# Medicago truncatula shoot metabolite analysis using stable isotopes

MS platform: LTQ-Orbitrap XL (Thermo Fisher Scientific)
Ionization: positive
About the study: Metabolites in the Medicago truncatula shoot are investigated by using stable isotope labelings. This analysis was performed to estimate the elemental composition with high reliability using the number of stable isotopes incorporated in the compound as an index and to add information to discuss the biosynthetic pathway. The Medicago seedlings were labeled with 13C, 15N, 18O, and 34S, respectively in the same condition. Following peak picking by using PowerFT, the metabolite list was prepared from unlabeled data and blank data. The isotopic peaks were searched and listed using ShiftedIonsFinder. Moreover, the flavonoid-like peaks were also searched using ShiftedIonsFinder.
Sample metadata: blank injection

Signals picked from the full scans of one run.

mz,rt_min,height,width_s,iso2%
505.387,52.40,1.2e4,37,-
481.206,52.40,1.2e4,22,-
416.198,52.40,1.2e4,46,-
427.213,52.40,1.1e4,22,-
427.195,52.43,3.4e4,269,-
399.200,52.43,3.3e4,375,-
589.284,52.43,3.0e4,96,-
647.326,52.43,2.6e4,303,-
443.190,52.43,2.2e4,70,-
345.153,52.43,2.0e4,123,-
670.536,52.43,1.9e4,177,-
642.516,52.43,1.8e4,59,-
541.299,52.43,1.8e4,226,-
535.398,52.43,1.7e4,99,-
605.316,52.43,1.7e4,53,-
615.300,52.43,1.7e4,87,-
355.173,52.43,1.6e4,78,-
663.321,52.43,1.6e4,153,-
685.437,52.43,1.6e4,57,-
339.142,52.43,1.6e4,278,-
425.179,52.43,1.5e4,163,-
685.342,52.43,1.4e4,285,-
442.214,52.43,1.3e4,13,-
735.539,52.43,1.2e4,190,-
473.200,52.43,1.2e4,60,-
687.563,52.43,1.2e4,22,-
424.255,52.43,1.1e4,15,-
929.227,52.47,3.5e4,55,-
383.168,52.47,3.2e4,336,-
547.274,52.47,2.5e4,375,-
585.289,52.47,2.4e4,364,-
563.269,52.47,2.4e4,52,-
549.253,52.47,2.2e4,69,-
739.499,52.47,2.1e4,373,-
531.279,52.47,2.0e4,435,-
663.482,52.47,2.0e4,64,-
605.279,52.47,1.9e4,169,-
477.356,52.47,1.8e4,78,-
399.309,52.47,1.7e4,27,-
667.608,52.47,1.6e4,36,-
661.305,52.47,1.6e4,18,-
441.247,52.47,1.6e4,26,-
359.168,52.47,1.6e4,43,-
721.489,52.47,1.6e4,133,-
597.289,52.47,1.5e4,129,-
697.540,52.47,1.5e4,55,-
516.251,52.47,1.4e4,140,-
675.321,52.47,1.4e4,29,-
623.487,52.47,1.4e4,36,-
741.515,52.47,1.4e4,29,-
498.240,52.47,1.3e4,22,-
743.532,52.47,1.3e4,24,-
637.306,52.47,1.2e4,20,-
523.253,52.47,1.1e4,32,-
501.268,52.50,2.7e4,319,-
571.310,52.50,1.6e4,187,-
493.227,52.50,1.6e4,125,-
467.263,52.50,1.5e4,224,-
468.281,52.50,1.3e4,73,-
609.472,52.54,2.5e4,64,-
1191.480,52.54,2.2e4,9,-
543.242,52.54,1.9e4,304,-
615.336,52.54,1.5e4,276,-
604.516,52.54,1.4e4,25,-
1220.347,52.54,1.1e4,17,-
598.490,52.58,2.0e4,64,-
413.215,52.58,1.2e4,20,-
340.358,52.62,3.4e4,36,-
1079.485,52.62,2.5e4,9,-
595.310,52.66,9.5e3,44,-
865.531,52.70,1.3e4,25,-
423.236,52.70,1.3e4,90,-
733.363,52.70,9.9e3,51,-
1099.453,52.74,2.9e4,19,-
559.132,52.74,2.4e4,9,-
297.083,52.74,2.0e4,12,-
609.362,52.74,1.5e4,17,-
485.273,52.74,1.1e4,93,-
534.328,52.78,1.1e4,14,-
533.382,52.78,1.1e4,51,-
1119.422,52.81,2.2e4,9,-
102.697,52.81,2.0e4,48,-
389.270,52.81,2.0e4,9,-
526.433,52.81,1.6e4,12,-
932.225,52.81,1.5e4,24,-
465.247,52.81,1.2e4,189,-
584.329,52.81,1.1e4,9,-
413.324,52.81,1.1e4,24,-
719.348,52.81,9.5e3,72,-
482.406,52.85,2.1e4,10,-
1222.346,52.85,1.6e4,170,-
478.302,52.85,1.4e4,28,-
451.231,52.85,1.3e4,14,-
456.229,52.85,1.2e4,95,-
669.347,52.85,1.0e4,35,-
381.337,52.89,1.2e4,14,-
880.687,52.89,1.2e4,103,-
172.116,52.93,3.1e4,14,-
383.217,52.93,2.2e4,14,-
403.319,52.93,2.1e4,14,-
